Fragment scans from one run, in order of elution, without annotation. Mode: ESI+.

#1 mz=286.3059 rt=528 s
{"MZ": [90.0369, 149.1365, 211.2388, 220.9394, 221.1531, 244.1143, 265.1679, 269.2631, 284.2945, 286.3100], "abundance": [8, 7, 6, 6, 6, 6, 7, 8, 74, 100]}

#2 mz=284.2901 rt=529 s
{"MZ": [97.0642, 111.1162, 121.1016, 181.2006, 194.0144, 216.9234, 217.0934, 236.0075, 240.8972, 282.2816], "abundance": [71, 63, 62, 81, 66, 66, 60, 58, 62, 100]}

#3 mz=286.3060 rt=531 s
{"MZ": [109.0945, 118.9840, 123.0807, 174.2096, 219.1361, 220.9355, 257.2412, 284.2951, 284.3383, 286.3091], "abundance": [7, 7, 7, 6, 6, 17, 6, 42, 6, 100]}

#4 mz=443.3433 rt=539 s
{"MZ": [97.0627, 109.0633, 137.0911, 189.1410, 199.0982, 331.2084, 383.2959, 397.2769, 410.3430, 441.3193], "abundance": [16, 32, 25, 16, 16, 18, 30, 18, 24, 100]}

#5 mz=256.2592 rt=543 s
{"MZ": [74.9508, 121.1014, 132.9950, 178.9889, 225.0922, 226.7975, 238.2507, 242.1528, 245.2599, 256.2632], "abundance": [8, 8, 9, 12, 9, 8, 8, 11, 11, 100]}

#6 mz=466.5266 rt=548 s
{"MZ": [148.1173, 177.1002, 216.0973, 243.2892, 253.2917, 259.1568, 366.2421, 377.9367, 452.9972, 466.5329], "abundance": [4, 5, 4, 6, 4, 4, 7, 4, 4, 100]}

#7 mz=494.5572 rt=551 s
{"MZ": [137.0632, 156.9859, 226.9520, 251.0951, 270.3167, 288.9184, 356.9005, 395.1615, 459.2971, 494.5639], "abundance": [6, 6, 13, 6, 5, 11, 8, 6, 6, 100]}

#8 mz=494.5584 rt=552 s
{"MZ": [220.9278, 226.9523, 227.8327, 288.9164, 294.9570, 429.0696, 467.5057, 492.5492, 492.9446, 494.5649], "abundance": [5, 10, 3, 14, 4, 3, 3, 3, 3, 100]}

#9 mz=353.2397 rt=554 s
{"MZ": [123.1248, 142.0854, 146.1183, 157.1254, 219.9292, 240.0450, 251.2714, 268.1210, 324.7849, 331.3029], "abundance": [62, 53, 53, 58, 54, 66, 66, 53, 63, 100]}

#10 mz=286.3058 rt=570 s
{"MZ": [163.1549, 187.9438, 202.8904, 220.9329, 227.1812, 231.8791, 247.9006, 284.2888, 284.3240, 286.3088], "abundance": [8, 7, 7, 10, 8, 6, 10, 9, 17, 100]}

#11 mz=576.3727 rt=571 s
{"MZ": [201.1790, 306.8900, 377.7278, 430.9049, 470.0096, 521.8638, 565.9092, 573.3871, 574.4048, 574.6069], "abundance": [64, 84, 63, 68, 62, 71, 62, 100, 99, 66]}

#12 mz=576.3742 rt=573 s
{"MZ": [149.1317, 226.9531, 272.1910, 321.8580, 356.9044, 382.8398, 442.8713, 495.3221, 573.3986, 573.4406], "abundance": [73, 100, 66, 68, 68, 78, 95, 69, 97, 73]}

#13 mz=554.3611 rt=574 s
{"MZ": [117.9638, 217.0816, 220.9342, 221.1348, 226.9446, 391.4237, 494.2718, 532.9759, 543.8901, 551.8552], "abundance": [91, 88, 91, 84, 89, 91, 100, 89, 91, 84]}

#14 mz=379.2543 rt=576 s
{"MZ": [105.0722, 107.9644, 145.9428, 173.0870, 211.9741, 281.8835, 299.1971, 306.0978, 308.6871, 379.2594], "abundance": [10, 8, 8, 8, 8, 9, 8, 9, 7, 100]}

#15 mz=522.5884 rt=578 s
{"MZ": [270.3170, 279.1205, 315.9077, 317.8899, 341.2661, 346.8221, 382.7495, 456.8454, 491.7961, 522.5959], "abundance": [1, 2, 1, 1, 1, 1, 1, 1, 1, 100]}

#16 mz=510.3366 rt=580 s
{"MZ": [180.8924, 217.1723, 226.9474, 263.1289, 306.9027, 415.7957, 465.3823, 476.2826, 508.5804, 510.3434], "abundance": [13, 14, 18, 12, 11, 11, 11, 12, 100, 87]}

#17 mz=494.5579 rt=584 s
{"MZ": [119.1100, 226.9499, 244.2852, 246.1241, 270.3190, 288.9184, 424.8938, 458.8320, 485.3342, 492.5514], "abundance": [26, 100, 25, 25, 35, 34, 27, 27, 25, 24]}

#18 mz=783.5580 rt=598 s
{"MZ": [226.9514, 311.7230, 388.8576, 391.2090, 393.2981, 394.3023, 395.3107, 413.2654, 414.2686, 415.2631], "abundance": [13, 10, 9, 12, 100, 31, 17, 70, 23, 13]}

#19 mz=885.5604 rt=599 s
{"MZ": [171.0091, 226.9495, 302.1447, 413.2659, 414.2695, 494.5676, 495.2984, 495.5721, 496.3036, 497.3109], "abundance": [3, 6, 5, 38, 13, 36, 100, 17, 39, 3]}

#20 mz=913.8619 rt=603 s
{"MZ": [226.9523, 292.9200, 301.1558, 518.9669, 522.5936, 523.6021, 524.6160, 544.8776, 819.6707, 910.6335], "abundance": [9, 6, 7, 6, 100, 40, 11, 6, 6, 9]}

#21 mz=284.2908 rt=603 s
{"MZ": [109.1049, 111.9927, 120.9132, 139.0345, 149.1389, 181.0210, 204.9084, 214.9811, 219.9919, 234.2859], "abundance": [45, 45, 46, 54, 49, 45, 48, 48, 100, 46]}

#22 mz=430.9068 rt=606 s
{"MZ": [51.0801, 109.1002, 158.9647, 200.0681, 226.9505, 320.8568, 331.8568, 333.2724, 362.9235, 429.2383], "abundance": [9, 19, 29, 11, 100, 13, 11, 9, 9, 16]}

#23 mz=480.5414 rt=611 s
{"MZ": [122.0538, 175.0247, 287.2992, 322.2396, 413.2618, 414.2305, 432.1465, 437.2381, 438.0542, 477.3646], "abundance": [93, 79, 82, 70, 81, 89, 100, 74, 70, 89]}

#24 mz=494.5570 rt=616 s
{"MZ": [120.9921, 220.9727, 226.9504, 242.2797, 271.3247, 288.9208, 390.0388, 423.2112, 460.2745, 492.5476], "abundance": [20, 21, 100, 25, 16, 31, 16, 17, 18, 36]}

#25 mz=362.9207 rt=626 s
{"MZ": [125.8787, 158.9626, 221.1146, 226.9524, 227.9549, 233.0811, 323.2410, 360.2312, 361.1394, 361.2421], "abundance": [9, 57, 8, 100, 12, 9, 9, 14, 12, 12]}

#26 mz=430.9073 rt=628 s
{"MZ": [158.9642, 159.9686, 160.9686, 226.9520, 227.9517, 228.9633, 252.8827, 362.9243, 428.3093, 429.3163], "abundance": [14, 6, 8, 100, 8, 7, 7, 12, 7, 13]}

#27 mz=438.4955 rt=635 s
{"MZ": [226.9502, 243.9430, 253.8770, 322.8585, 342.2191, 371.1533, 378.9121, 394.3068, 426.4185, 438.5017], "abundance": [3, 3, 3, 4, 3, 3, 3, 3, 3, 100]}

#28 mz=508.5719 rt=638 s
{"MZ": [172.8669, 226.9507, 263.1675, 306.8921, 323.3552, 359.7844, 378.8113, 415.8035, 493.2140, 508.5758], "abundance": [8, 14, 7, 6, 8, 7, 7, 7, 6, 100]}

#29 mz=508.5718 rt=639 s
{"MZ": [158.9646, 185.8867, 226.9497, 306.8971, 346.8075, 405.8477, 441.2956, 451.3041, 493.3071, 506.5712], "abundance": [52, 32, 100, 36, 35, 34, 32, 35, 34, 42]}

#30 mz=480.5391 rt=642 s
{"MZ": [122.0563, 228.2660, 243.2322, 266.9529, 299.0634, 303.8600, 411.3239, 415.3246, 441.3088, 478.5361], "abundance": [41, 46, 43, 42, 42, 45, 49, 47, 100, 61]}

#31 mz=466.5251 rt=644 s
{"MZ": [145.1028, 158.9649, 226.9512, 242.2864, 252.8710, 343.7829, 350.8079, 445.9344, 464.4434, 464.5184], "abundance": [27, 47, 100, 29, 28, 32, 29, 39, 32, 48]}

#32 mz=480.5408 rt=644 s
{"MZ": [150.8210, 226.9557, 242.2864, 257.1075, 270.8760, 308.3590, 312.1874, 440.9552, 441.2988, 443.0097], "abundance": [65, 85, 65, 61, 68, 58, 61, 69, 100, 61]}

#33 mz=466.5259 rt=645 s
{"MZ": [158.9666, 193.1890, 226.9547, 228.9609, 243.2879, 252.8749, 357.1321, 427.2950, 430.3450, 434.4588], "abundance": [60, 56, 100, 69, 53, 85, 52, 57, 58, 64]}

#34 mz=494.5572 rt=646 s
{"MZ": [158.9631, 184.8870, 226.9522, 240.2749, 270.3105, 362.9237, 455.3255, 489.8129, 491.3206, 492.5451], "abundance": [22, 21, 100, 20, 26, 22, 21, 24, 19, 82]}

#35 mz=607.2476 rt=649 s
{"MZ": [109.0717, 191.1075, 401.2291, 402.2380, 457.2968, 481.1549, 499.1635, 537.2089, 538.2217, 605.2458], "abundance": [28, 27, 100, 38, 33, 52, 27, 29, 27, 30]}

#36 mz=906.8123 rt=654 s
{"MZ": [158.9644, 226.9492, 362.9258, 430.9128, 498.8962, 522.5927, 566.8792, 634.8761, 702.8745, 770.8491], "abundance": [15, 100, 36, 13, 20, 13, 17, 23, 28, 40]}

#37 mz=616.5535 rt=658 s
{"MZ": [226.9545, 235.1310, 243.1765, 348.3149, 404.8669, 447.9164, 549.4916, 570.1464, 591.8782, 613.3929], "abundance": [72, 74, 48, 49, 47, 51, 100, 48, 52, 77]}

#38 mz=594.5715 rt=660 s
{"MZ": [226.9508, 236.2373, 254.2544, 264.2719, 362.9263, 388.8441, 494.5597, 559.5598, 576.5724, 577.5682], "abundance": [22, 100, 24, 15, 18, 16, 12, 12, 70, 43]}

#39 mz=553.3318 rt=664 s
{"MZ": [158.9697, 352.8981, 441.2074, 442.2404, 497.2781, 498.2837, 499.2734, 550.4812, 550.6290, 551.6370], "abundance": [6, 6, 10, 6, 100, 20, 10, 7, 6, 10]}

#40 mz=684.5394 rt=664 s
{"MZ": [152.0036, 216.1207, 226.9496, 294.9606, 379.9025, 522.5826, 616.1822, 616.5639, 617.5711, 618.5685], "abundance": [9, 9, 12, 9, 11, 11, 9, 100, 38, 10]}

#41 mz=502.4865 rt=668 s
{"MZ": [184.8857, 226.9519, 227.9534, 252.8752, 320.8581, 356.8806, 388.8923, 444.0577, 500.3834, 500.5157], "abundance": [57, 100, 83, 35, 44, 33, 33, 31, 31, 57]}

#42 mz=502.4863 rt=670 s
{"MZ": [158.9664, 184.8932, 226.9519, 227.9545, 320.8658, 363.9235, 388.8512, 457.1108, 499.3608, 500.5111], "abundance": [27, 29, 100, 53, 42, 25, 50, 22, 33, 75]}

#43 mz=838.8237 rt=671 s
{"MZ": [158.9636, 226.9508, 227.9491, 362.9174, 430.9153, 498.9024, 566.8905, 634.8762, 702.8649, 703.8734], "abundance": [17, 100, 13, 19, 31, 23, 63, 32, 84, 21]}

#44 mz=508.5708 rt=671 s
{"MZ": [158.9950, 189.1358, 226.9534, 243.9405, 251.0387, 256.2699, 270.3130, 469.3448, 470.3315, 506.5700], "abundance": [95, 72, 66, 72, 66, 73, 100, 69, 69, 86]}

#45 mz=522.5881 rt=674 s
{"MZ": [158.9680, 200.9504, 270.3138, 320.8592, 388.8494, 389.8477, 453.1624, 480.5144, 520.2991, 520.5781], "abundance": [22, 32, 76, 22, 35, 24, 24, 45, 24, 100]}

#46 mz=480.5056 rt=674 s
{"MZ": [228.2329, 229.2313, 240.2672, 256.2605, 298.3055, 307.0912, 326.3257, 337.0695, 413.2712, 455.3216], "abundance": [94, 84, 56, 100, 54, 56, 57, 60, 88, 60]}

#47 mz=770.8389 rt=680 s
{"MZ": [156.1043, 207.0994, 226.9513, 263.1386, 362.9236, 430.9149, 498.9016, 499.9118, 566.8880, 702.8649], "abundance": [12, 12, 100, 12, 21, 19, 20, 13, 29, 12]}

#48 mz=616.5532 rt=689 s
{"MZ": [184.8950, 226.9533, 277.1486, 352.8720, 359.7623, 362.9269, 403.9057, 430.9136, 516.5236, 616.5623], "abundance": [7, 13, 8, 7, 6, 8, 7, 7, 6, 100]}

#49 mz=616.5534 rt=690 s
{"MZ": [158.9672, 164.0436, 226.9471, 241.9176, 243.9484, 321.9257, 362.9296, 421.7997, 597.4587, 613.6702], "abundance": [55, 51, 100, 57, 80, 56, 60, 52, 59, 68]}

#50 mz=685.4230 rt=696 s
{"MZ": [158.9636, 226.9498, 362.9236, 379.9097, 430.9167, 521.3787, 616.5652, 617.5573, 654.1919, 671.7488], "abundance": [29, 100, 24, 22, 53, 20, 64, 46, 21, 21]}

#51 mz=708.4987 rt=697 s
{"MZ": [383.1390, 439.2039, 495.2659, 496.2700, 551.3323, 552.3284, 553.3342, 607.3941, 663.4547, 664.4602], "abundance": [12, 30, 100, 46, 49, 14, 15, 16, 58, 38]}

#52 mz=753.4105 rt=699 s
{"MZ": [192.1147, 362.9325, 430.9094, 685.4340, 686.4437, 687.4453, 688.4500, 711.3768, 712.3784, 751.4874], "abundance": [7, 8, 7, 100, 22, 9, 8, 14, 10, 9]}

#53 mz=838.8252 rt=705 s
{"MZ": [158.9637, 226.9513, 227.9542, 362.9286, 430.9146, 566.8886, 634.8714, 702.8583, 703.8632, 770.8276], "abundance": [12, 100, 12, 32, 25, 34, 22, 37, 13, 14]}

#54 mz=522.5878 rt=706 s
{"MZ": [184.8835, 226.9545, 270.3163, 335.9917, 362.9348, 454.1958, 480.4982, 520.5707, 520.8452, 522.5953], "abundance": [1, 1, 2, 1, 1, 1, 2, 3, 1, 100]}

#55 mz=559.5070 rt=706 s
{"MZ": [226.9499, 284.9152, 298.9212, 326.8969, 364.9328, 412.9912, 469.3443, 521.7627, 557.4818, 559.5116], "abundance": [9, 7, 7, 9, 7, 9, 7, 9, 8, 100]}

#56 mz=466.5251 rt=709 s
{"MZ": [158.9645, 214.2464, 226.9552, 243.9503, 253.8726, 261.1385, 296.1626, 423.7326, 463.2997, 464.5100], "abundance": [57, 55, 91, 57, 52, 51, 64, 53, 71, 100]}

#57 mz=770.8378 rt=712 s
{"MZ": [158.9624, 226.9518, 227.9528, 294.9286, 362.9256, 430.9188, 498.8973, 566.8802, 634.8679, 770.8375], "abundance": [51, 100, 9, 9, 23, 30, 24, 25, 10, 8]}

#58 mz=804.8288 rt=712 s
{"MZ": [146.1164, 158.9647, 226.9514, 362.9264, 430.9134, 498.8986, 504.8228, 566.8906, 634.8801, 671.6076], "abundance": [100, 21, 46, 15, 23, 17, 9, 12, 10, 10]}

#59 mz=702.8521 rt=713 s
{"MZ": [158.9623, 226.9507, 294.9348, 362.9248, 430.9137, 431.9197, 498.8972, 566.8841, 663.4610, 699.6622], "abundance": [20, 48, 8, 45, 100, 12, 14, 23, 7, 9]}

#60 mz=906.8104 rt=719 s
{"MZ": [158.9647, 226.9520, 227.9595, 294.9416, 362.9245, 430.9104, 498.8959, 634.8771, 702.8593, 770.8530], "abundance": [25, 100, 43, 25, 72, 55, 27, 62, 74, 40]}

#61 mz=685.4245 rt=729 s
{"MZ": [148.1152, 226.9537, 242.9221, 272.1322, 393.3285, 550.9400, 616.5589, 618.5720, 623.5071, 683.4503], "abundance": [43, 100, 56, 44, 44, 51, 68, 61, 43, 46]}

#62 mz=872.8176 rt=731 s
{"MZ": [158.9649, 186.1313, 226.9515, 362.9266, 410.2264, 430.9152, 498.8943, 560.6427, 870.7443, 870.8005], "abundance": [12, 8, 100, 13, 9, 20, 11, 8, 9, 11]}

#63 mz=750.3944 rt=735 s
{"MZ": [226.9523, 430.9223, 693.3390, 694.3483, 709.3746, 710.3803, 711.3782, 712.3888, 746.8408, 747.8586], "abundance": [17, 14, 21, 15, 100, 51, 50, 15, 18, 24]}

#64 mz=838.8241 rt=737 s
{"MZ": [158.9633, 226.9515, 227.9532, 294.9401, 362.9254, 430.9108, 498.8961, 566.8865, 634.8764, 702.8593], "abundance": [10, 100, 13, 13, 27, 19, 15, 27, 28, 36]}

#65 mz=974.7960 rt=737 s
{"MZ": [226.9508, 294.9355, 362.9247, 430.9097, 498.9011, 566.8870, 634.8834, 702.8585, 770.8464, 838.8356], "abundance": [100, 14, 37, 12, 18, 14, 12, 22, 20, 33]}

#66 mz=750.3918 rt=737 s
{"MZ": [226.9484, 362.9255, 387.2024, 709.3770, 710.3837, 711.3783, 712.3840, 713.3803, 746.8431, 747.8640], "abundance": [12, 5, 6, 100, 50, 59, 18, 6, 11, 5]}

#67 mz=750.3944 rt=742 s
{"MZ": [226.9501, 693.3494, 709.3815, 710.3827, 711.3799, 712.3851, 713.3873, 746.8531], "abundance": [3, 5, 100, 57, 52, 22, 7, 2]}

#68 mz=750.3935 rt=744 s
{"MZ": [226.9531, 654.3261, 693.3499, 695.3549, 709.3798, 710.3840, 711.3796, 712.3815, 713.3867, 746.8491], "abundance": [2, 2, 5, 2, 100, 44, 51, 18, 5, 2]}

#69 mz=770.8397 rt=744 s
{"MZ": [158.9619, 226.9515, 294.9417, 345.1615, 362.9283, 430.9123, 473.0649, 498.9011, 566.8874, 634.8809], "abundance": [50, 100, 14, 12, 17, 31, 14, 20, 32, 12]}

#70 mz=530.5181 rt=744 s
{"MZ": [158.9664, 226.9513, 227.9575, 282.3083, 351.7028, 451.7698, 452.3030, 483.3633, 528.6883, 530.5234], "abundance": [8, 37, 9, 7, 7, 7, 6, 6, 7, 100]}

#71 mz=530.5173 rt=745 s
{"MZ": [158.9615, 194.1167, 207.9481, 226.9502, 242.1218, 293.2299, 297.0836, 360.6761, 527.3235, 528.5381], "abundance": [18, 18, 13, 100, 14, 15, 13, 14, 14, 22]}

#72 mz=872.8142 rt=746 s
{"MZ": [158.9646, 226.9516, 294.9340, 362.9260, 430.9111, 566.8833, 634.8703, 702.8616, 832.2863, 869.6909], "abundance": [16, 100, 19, 28, 30, 15, 15, 23, 15, 15]}

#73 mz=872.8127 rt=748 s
{"MZ": [226.9513, 362.9231, 430.9175, 498.9033, 566.8893, 567.8890, 634.8630, 702.8799, 830.2843, 869.7068], "abundance": [100, 28, 19, 19, 39, 20, 25, 27, 22, 31]}

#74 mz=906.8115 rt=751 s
{"MZ": [158.9643, 226.9483, 227.9455, 362.9199, 430.9062, 498.8909, 566.8795, 634.8710, 702.8568, 770.8450], "abundance": [16, 100, 20, 31, 36, 28, 40, 30, 39, 54]}

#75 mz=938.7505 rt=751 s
{"MZ": [226.9460, 227.9523, 362.9183, 430.9054, 431.9150, 498.8961, 566.8803, 634.8577, 702.8511, 703.8353], "abundance": [100, 15, 29, 23, 10, 14, 14, 20, 13, 11]}

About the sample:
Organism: Cyanobacteria
Acquired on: maXis
Preparation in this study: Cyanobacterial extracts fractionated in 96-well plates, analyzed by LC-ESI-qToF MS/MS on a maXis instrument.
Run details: method: LC-ESI-qToF MS/MS, maXis
Title: Cyanobacteria
